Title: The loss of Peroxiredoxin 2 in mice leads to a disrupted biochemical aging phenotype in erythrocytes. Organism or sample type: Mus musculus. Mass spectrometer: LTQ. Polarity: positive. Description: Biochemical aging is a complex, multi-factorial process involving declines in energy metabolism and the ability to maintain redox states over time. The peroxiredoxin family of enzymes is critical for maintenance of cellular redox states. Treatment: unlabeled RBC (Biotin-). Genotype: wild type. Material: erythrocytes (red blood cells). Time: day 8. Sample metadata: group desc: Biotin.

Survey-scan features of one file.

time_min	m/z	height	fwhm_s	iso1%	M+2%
3.58	366.9	1.1e4	2	41	-
3.58	405.0	1.0e4	4	-	-
3.58	348.9	1.0e4	1	-	-
3.58	710.4	8.5e3	2	-	-
3.58	319.3	7.8e3	4	-	-
3.59	364.2	5.6e4	3	-	-
3.59	134.2	4.2e4	6	-	-
3.59	278.3	3.2e4	5	-	-
3.59	296.0	2.4e4	2	-	-
3.59	441.2	1.4e4	2	-	-
3.59	303.1	1.3e4	2	-	-
3.59	126.2	1.2e4	38	-	-
3.59	411.4	1.1e4	3	-	-
3.59	710.1	1.0e4	2	-	-
3.59	333.0	9.7e3	7	-	-
3.59	356.0	9.3e3	6	-	-
3.60	137.2	1.8e4	13	-	-
3.60	141.2	1.7e4	18	-	-
3.60	310.0	1.5e4	5	-	-
3.60	308.9	1.4e4	3	-	-
3.60	332.1	1.2e4	9	-	-
3.60	261.3	8.6e3	9	-	-
3.61	105.1	1.5e4	38	-	-
3.62	343.3	1.1e4	8	-	-
3.62	425.7	8.2e3	3	-	-
3.63	146.1	1.7e4	38	-	-
3.64	346.1	8.9e3	3	-	-
3.64	536.1	8.3e3	4	-	-
3.65	379.2	5.9e4	2	16	14
3.65	377.8	1.2e4	3	-	-
3.65	740.4	1.2e4	2	36	-
3.65	370.7	9.5e3	2	-	-
3.65	292.1	8.7e3	6	-	-
3.65	371.3	8.3e3	4	-	-
3.65	463.9	6.0e4	2	24	12
3.65	386.2	5.8e4	2	15	13
3.65	117.2	9.9e3	9	-	-
3.66	145.1	2.2e4	23	-	-
3.66	389.1	7.8e3	3	-	-
3.68	334.2	7.9e3	4	-	-
